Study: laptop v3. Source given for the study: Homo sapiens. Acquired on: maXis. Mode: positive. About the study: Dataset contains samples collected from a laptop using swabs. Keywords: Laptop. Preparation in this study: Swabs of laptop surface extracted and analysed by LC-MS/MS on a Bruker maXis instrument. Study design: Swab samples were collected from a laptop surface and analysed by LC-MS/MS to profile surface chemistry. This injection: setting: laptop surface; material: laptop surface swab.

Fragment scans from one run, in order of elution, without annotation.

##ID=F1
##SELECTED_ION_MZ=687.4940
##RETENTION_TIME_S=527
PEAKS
173.1545: 1000
185.1365: 314
214.1568: 460
231.1962: 560
243.1697: 312
683.9643: 458
684.4662: 496
684.9592: 284
685.4377: 672
685.4829: 498
END

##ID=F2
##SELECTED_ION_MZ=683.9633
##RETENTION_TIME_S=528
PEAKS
173.1525: 638
214.1557: 273
231.1953: 241
272.1999: 260
272.7047: 212
401.2269: 296
543.3846: 340
545.4206: 209
682.1106: 264
683.9648: 1000
END

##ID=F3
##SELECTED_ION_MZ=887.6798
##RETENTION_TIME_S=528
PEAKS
129.9913: 11
158.9668: 13
164.9206: 14
437.8514: 11
573.3581: 11
601.3301: 13
629.3995: 17
862.1993: 12
885.6325: 14
887.6811: 1000
END

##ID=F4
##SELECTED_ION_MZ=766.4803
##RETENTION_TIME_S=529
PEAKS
226.9516: 334
362.9265: 120
430.9188: 197
698.4885: 1000
698.9853: 501
699.4969: 546
699.9842: 124
763.5095: 109
764.0157: 207
764.5444: 204
END

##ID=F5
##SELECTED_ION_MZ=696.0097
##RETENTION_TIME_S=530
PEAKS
185.1331: 782
272.1965: 627
696.0046: 1000
END

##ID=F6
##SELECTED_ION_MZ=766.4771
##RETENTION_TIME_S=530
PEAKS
226.9536: 483
294.9402: 152
430.9136: 180
698.4900: 1000
698.9878: 603
699.4855: 415
763.5234: 139
764.0312: 349
764.1981: 122
764.5410: 167
END

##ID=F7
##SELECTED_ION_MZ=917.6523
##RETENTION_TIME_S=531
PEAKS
226.9523: 166
232.9091: 118
265.9604: 163
886.5654: 152
888.5855: 122
914.0633: 193
915.5825: 118
915.6273: 184
915.6860: 151
917.6519: 1000
END

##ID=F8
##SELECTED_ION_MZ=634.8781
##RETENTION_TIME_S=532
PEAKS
158.9640: 429
226.9517: 1000
227.9549: 210
228.9554: 210
294.9329: 174
362.9250: 327
430.9075: 214
631.4851: 287
632.4552: 227
632.4893: 257
END

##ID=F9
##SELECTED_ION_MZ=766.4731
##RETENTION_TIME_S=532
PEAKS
226.9514: 606
362.9214: 176
698.4845: 989
698.9892: 1000
699.4944: 544
762.5283: 185
763.5177: 196
763.8610: 181
764.0305: 663
764.5237: 280
END

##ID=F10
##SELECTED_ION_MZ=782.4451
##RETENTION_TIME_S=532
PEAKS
226.9515: 177
362.9488: 123
698.4861: 1000
698.9883: 585
699.4868: 336
699.9938: 231
700.4861: 130
779.5426: 123
780.0186: 126
780.5012: 123
END

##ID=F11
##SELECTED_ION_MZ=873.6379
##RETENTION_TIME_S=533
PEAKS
158.9617: 268
159.9603: 147
226.9518: 1000
265.9595: 256
294.9370: 249
401.9355: 145
430.9144: 188
619.3815: 180
698.5074: 152
871.6282: 233
END

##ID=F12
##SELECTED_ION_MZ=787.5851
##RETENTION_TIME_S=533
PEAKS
226.9486: 207
243.9410: 175
503.2921: 203
698.4902: 241
698.9974: 179
784.5187: 228
785.0199: 155
785.5337: 256
785.5736: 194
787.5869: 1000
END

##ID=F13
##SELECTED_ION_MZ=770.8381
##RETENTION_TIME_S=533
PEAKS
226.9505: 1000
265.9561: 325
362.9252: 329
430.9109: 530
498.8938: 262
698.9834: 421
699.4792: 258
699.9982: 276
767.5519: 305
767.5865: 282
END

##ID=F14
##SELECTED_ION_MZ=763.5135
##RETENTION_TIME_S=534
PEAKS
226.9494: 224
265.9569: 193
698.4863: 1000
698.9891: 610
699.4741: 243
699.9954: 151
727.9977: 158
729.0034: 158
761.5319: 243
763.5203: 640
END

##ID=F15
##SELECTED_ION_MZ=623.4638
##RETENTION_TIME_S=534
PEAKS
121.0994: 110
129.0620: 104
185.1397: 134
203.8710: 102
211.0934: 1000
213.1532: 101
215.0589: 171
395.3652: 324
621.4933: 115
623.4651: 719
END

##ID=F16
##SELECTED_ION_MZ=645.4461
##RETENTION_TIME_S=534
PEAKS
129.9944: 156
233.0756: 961
243.1440: 226
335.1824: 276
363.2238: 231
563.0343: 231
628.6707: 159
643.4508: 189
643.4854: 334
645.4450: 1000
END

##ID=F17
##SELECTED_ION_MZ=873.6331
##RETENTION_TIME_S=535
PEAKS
158.9602: 188
226.9485: 723
294.9289: 214
678.4583: 161
806.5048: 170
838.5757: 163
871.0665: 181
871.5654: 249
871.6517: 246
873.6267: 1000
END

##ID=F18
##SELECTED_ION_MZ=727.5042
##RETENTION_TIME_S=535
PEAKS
226.9506: 93
443.2305: 57
645.4515: 132
685.4410: 89
698.4852: 1000
698.9857: 404
699.4929: 126
723.4738: 58
724.5862: 101
727.5099: 561
END

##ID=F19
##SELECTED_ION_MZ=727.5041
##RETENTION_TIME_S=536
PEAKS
226.9538: 97
262.2517: 156
645.4433: 107
685.4309: 105
686.4346: 139
698.4883: 1000
698.9860: 534
724.9672: 107
725.5447: 93
727.5018: 995
END

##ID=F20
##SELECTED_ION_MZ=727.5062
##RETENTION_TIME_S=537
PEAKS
226.9495: 56
262.2563: 73
593.4533: 61
685.4262: 58
686.4357: 63
698.4887: 294
698.9849: 102
708.5708: 57
724.6067: 55
727.5082: 1000
END

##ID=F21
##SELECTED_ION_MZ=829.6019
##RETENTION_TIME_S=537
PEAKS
158.9630: 313
226.9549: 171
265.9646: 221
571.3264: 151
793.5203: 171
794.5203: 164
795.0266: 169
827.5446: 292
827.6151: 171
829.5967: 1000
END

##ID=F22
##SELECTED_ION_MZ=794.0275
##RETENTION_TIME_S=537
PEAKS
158.9656: 398
265.9646: 251
352.8862: 264
727.4962: 335
728.0364: 318
763.5376: 435
764.0080: 310
790.5558: 276
791.5540: 565
794.0295: 1000
END

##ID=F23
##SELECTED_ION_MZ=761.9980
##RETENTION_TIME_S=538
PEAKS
226.9517: 358
265.9618: 262
352.8920: 168
726.5042: 235
727.5072: 1000
728.0107: 979
728.5049: 574
758.4876: 177
758.5632: 193
759.5351: 181
END

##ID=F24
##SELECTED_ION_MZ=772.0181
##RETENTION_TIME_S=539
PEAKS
158.9662: 335
226.9517: 926
227.9464: 254
362.9299: 1000
430.9135: 485
498.8976: 236
769.5629: 508
769.5838: 383
770.5144: 157
772.0176: 462
END

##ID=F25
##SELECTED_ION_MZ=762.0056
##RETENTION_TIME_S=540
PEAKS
226.9510: 126
726.4865: 124
727.0107: 145
727.5021: 1000
728.0091: 603
728.5082: 494
729.0101: 132
729.5068: 151
758.4768: 248
759.4864: 140
END

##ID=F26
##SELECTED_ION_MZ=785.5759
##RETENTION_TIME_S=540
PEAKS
226.9530: 253
265.9649: 179
383.3227: 148
526.3088: 138
529.3202: 130
728.5474: 134
749.5172: 216
750.4859: 253
767.2894: 134
785.5723: 1000
END

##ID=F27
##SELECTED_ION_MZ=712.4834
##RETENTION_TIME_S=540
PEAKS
173.1523: 257
197.9673: 187
226.9514: 221
265.9636: 229
304.9721: 173
359.2492: 183
486.3436: 133
709.5270: 175
709.9884: 145
712.4763: 1000
END

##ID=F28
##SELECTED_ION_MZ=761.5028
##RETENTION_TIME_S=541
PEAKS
226.9541: 40
265.9652: 95
727.5065: 1000
728.0101: 713
728.5085: 377
729.0088: 103
729.5099: 80
757.5608: 48
758.5747: 48
759.5052: 38
END

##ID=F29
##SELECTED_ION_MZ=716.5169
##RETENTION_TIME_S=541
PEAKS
173.1565: 427
185.1376: 359
214.1573: 320
445.3217: 338
683.4715: 313
712.4974: 448
712.9872: 676
713.4965: 1000
713.5336: 356
713.5424: 580
END

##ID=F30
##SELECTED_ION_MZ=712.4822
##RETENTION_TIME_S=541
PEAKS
173.1547: 156
185.1364: 165
226.9529: 148
243.1765: 199
265.9682: 143
301.2093: 172
429.2684: 159
646.4667: 152
710.5001: 204
712.4846: 1000
END

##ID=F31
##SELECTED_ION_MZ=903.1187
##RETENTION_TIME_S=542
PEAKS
226.9513: 622
362.9283: 1000
430.9130: 666
498.8940: 458
566.8849: 555
702.8758: 431
899.6271: 564
900.0892: 378
900.6414: 347
900.6848: 329
END

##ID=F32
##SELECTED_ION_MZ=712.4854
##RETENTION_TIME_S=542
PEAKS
173.1524: 261
185.1396: 304
214.1503: 173
265.9666: 322
429.2637: 192
432.2772: 249
678.8026: 171
689.4613: 171
692.1339: 210
712.4809: 1000
END

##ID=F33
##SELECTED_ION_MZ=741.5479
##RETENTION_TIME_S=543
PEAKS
158.9664: 139
226.9540: 221
265.9602: 178
430.9114: 143
485.2990: 143
697.5160: 140
717.1511: 142
738.1581: 129
739.9750: 162
741.5453: 1000
END

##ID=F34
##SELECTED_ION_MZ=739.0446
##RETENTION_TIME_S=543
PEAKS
129.9870: 345
226.9498: 529
265.9602: 1000
401.9409: 514
469.9283: 835
735.5139: 333
735.8855: 337
736.5036: 510
736.9688: 537
737.4622: 588
END

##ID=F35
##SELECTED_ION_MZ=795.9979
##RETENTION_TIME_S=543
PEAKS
226.9522: 243
362.9337: 311
727.5123: 1000
728.0081: 896
728.5132: 378
765.4908: 198
781.5226: 169
792.5463: 246
793.0399: 166
793.5613: 506
END

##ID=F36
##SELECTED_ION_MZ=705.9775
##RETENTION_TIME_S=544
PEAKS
158.9603: 487
226.9505: 927
228.9522: 195
362.9309: 767
365.1376: 318
430.9064: 377
498.9095: 208
702.5156: 261
703.5146: 654
705.9769: 1000
END

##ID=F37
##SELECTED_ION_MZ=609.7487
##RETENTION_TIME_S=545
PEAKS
57.0778: 138
130.1190: 130
132.9857: 151
200.9430: 153
227.9603: 128
540.3956: 135
573.3953: 161
607.4776: 202
607.9052: 151
609.7407: 1000
END

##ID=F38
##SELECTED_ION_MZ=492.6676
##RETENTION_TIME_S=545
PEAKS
154.9873: 95
192.9954: 68
360.1465: 83
383.8286: 110
389.2783: 77
453.3867: 65
476.3185: 79
487.3260: 79
490.3263: 76
492.6642: 1000
END

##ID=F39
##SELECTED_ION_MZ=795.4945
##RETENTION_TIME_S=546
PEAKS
226.9522: 166
265.9607: 150
727.5035: 1000
728.0106: 864
728.5087: 562
729.0161: 212
792.5361: 237
793.0276: 246
793.5378: 331
793.5757: 188
END

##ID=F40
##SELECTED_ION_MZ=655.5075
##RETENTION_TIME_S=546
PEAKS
225.1178: 207
317.2115: 232
359.2263: 218
465.3124: 182
577.0333: 186
629.4227: 196
635.9146: 186
653.0061: 189
653.4441: 279
655.5059: 1000
END

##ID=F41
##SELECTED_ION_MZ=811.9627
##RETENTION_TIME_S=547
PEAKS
158.9613: 256
226.9534: 247
265.9651: 341
498.8881: 151
727.5056: 903
728.0078: 1000
728.5056: 280
729.4979: 133
809.5342: 190
809.6278: 194
END

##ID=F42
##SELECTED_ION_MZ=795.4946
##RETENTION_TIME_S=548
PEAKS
265.9529: 255
727.5041: 895
728.0088: 1000
728.5125: 690
729.0051: 209
729.0399: 186
756.0312: 181
792.5410: 275
793.0414: 601
793.5427: 335
END

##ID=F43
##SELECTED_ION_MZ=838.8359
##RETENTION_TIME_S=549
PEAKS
226.9530: 1000
294.9506: 173
362.9248: 648
401.9414: 184
430.9157: 401
498.9072: 186
566.8924: 191
702.8589: 247
727.5129: 287
836.5952: 164
END

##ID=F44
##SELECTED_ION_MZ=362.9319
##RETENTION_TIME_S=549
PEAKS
52.9491: 389
158.9641: 562
163.0766: 319
177.1111: 333
226.9549: 1000
247.0700: 319
256.7106: 319
262.1390: 375
292.9409: 326
295.0103: 333
END

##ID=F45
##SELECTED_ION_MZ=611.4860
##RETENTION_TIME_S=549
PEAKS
129.9833: 117
158.9639: 115
310.3129: 136
327.1928: 123
328.2069: 115
608.4104: 177
608.9319: 121
609.0742: 113
609.7381: 117
611.4936: 1000
END

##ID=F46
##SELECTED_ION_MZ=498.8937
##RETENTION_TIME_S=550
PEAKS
91.9789: 119
158.9630: 918
160.9670: 207
226.9490: 1000
265.1513: 156
265.9689: 231
266.9773: 135
430.9558: 130
496.3205: 138
497.2211: 119
END

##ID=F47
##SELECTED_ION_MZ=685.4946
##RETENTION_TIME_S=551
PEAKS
129.9892: 90
226.9482: 181
373.1970: 83
401.2315: 1000
402.2344: 113
403.2348: 217
619.5214: 84
682.5366: 102
683.9717: 139
685.5037: 210
END

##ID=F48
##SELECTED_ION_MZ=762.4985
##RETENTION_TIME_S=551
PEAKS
226.9523: 58
317.1768: 25
727.5073: 1000
727.6217: 25
728.0075: 636
728.5114: 332
729.0143: 148
729.5219: 53
730.0120: 28
760.5082: 25
END

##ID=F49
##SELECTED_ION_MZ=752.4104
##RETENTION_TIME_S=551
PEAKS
226.9480: 159
362.9263: 107
709.3775: 1000
710.3843: 458
711.3795: 814
712.3861: 359
714.3668: 114
727.4955: 116
749.5228: 104
750.5758: 107
END

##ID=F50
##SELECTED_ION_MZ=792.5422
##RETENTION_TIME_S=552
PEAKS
226.9518: 298
265.9534: 319
362.9187: 285
727.5047: 345
728.0027: 522
728.5250: 470
756.0137: 219
790.5300: 259
791.0412: 245
792.5358: 1000
END

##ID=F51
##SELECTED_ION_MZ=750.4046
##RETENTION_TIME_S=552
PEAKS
226.9503: 130
331.1391: 173
471.1584: 126
653.3342: 144
693.3502: 268
694.3544: 153
709.3839: 1000
710.3840: 539
711.3785: 771
712.3809: 308
END

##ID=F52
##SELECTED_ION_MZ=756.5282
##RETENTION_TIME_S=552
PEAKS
226.9495: 134
711.3710: 252
712.3853: 280
713.3863: 116
727.5089: 651
728.0079: 753
728.5049: 112
753.5048: 149
755.0158: 97
756.5256: 1000
END

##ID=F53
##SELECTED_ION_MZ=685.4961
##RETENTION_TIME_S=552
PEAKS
226.9495: 138
307.1813: 100
401.0217: 100
401.2289: 1000
402.2368: 308
403.2440: 225
509.3731: 100
682.6129: 114
683.4827: 186
683.7029: 107
END

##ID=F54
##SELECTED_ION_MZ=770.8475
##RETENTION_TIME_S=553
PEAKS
226.9507: 1000
228.9582: 220
294.9359: 220
319.1520: 240
362.9255: 628
430.9124: 786
498.8974: 362
566.8879: 269
727.5142: 227
768.5450: 287
END

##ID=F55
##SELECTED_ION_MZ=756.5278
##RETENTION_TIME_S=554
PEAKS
226.9538: 80
265.9598: 96
362.9403: 86
711.3687: 109
712.3853: 167
727.5074: 264
728.0074: 202
728.5077: 110
754.5195: 84
756.5286: 1000
END

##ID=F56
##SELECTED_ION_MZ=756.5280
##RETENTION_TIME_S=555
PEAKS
158.9628: 26
226.9526: 64
227.9575: 25
265.9632: 42
711.3768: 71
712.3701: 59
727.5087: 99
728.0111: 52
754.5817: 35
756.5291: 1000
END

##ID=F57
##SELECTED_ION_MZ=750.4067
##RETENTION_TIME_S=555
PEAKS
158.9673: 178
331.1471: 201
471.1547: 225
693.3574: 358
694.3507: 287
695.3480: 228
709.3779: 1000
710.3804: 631
711.3795: 688
712.3792: 308
END

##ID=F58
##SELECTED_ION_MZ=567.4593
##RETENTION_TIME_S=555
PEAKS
136.1505: 120
158.9650: 425
175.1501: 123
226.9529: 1000
240.1304: 118
362.9563: 128
434.9060: 125
519.4800: 120
565.3724: 123
567.4609: 941
END

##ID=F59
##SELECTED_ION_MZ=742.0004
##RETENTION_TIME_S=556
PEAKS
226.9512: 337
265.9648: 892
401.9368: 624
430.9110: 259
469.9255: 376
470.9103: 193
712.9660: 361
716.1978: 220
740.1411: 319
742.0070: 1000
END

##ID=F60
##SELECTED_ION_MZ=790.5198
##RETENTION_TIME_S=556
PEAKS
158.9627: 100
226.9501: 255
265.9649: 135
755.5167: 163
756.0204: 134
756.5309: 1000
757.0274: 870
757.5264: 431
758.0198: 284
788.1440: 118
END
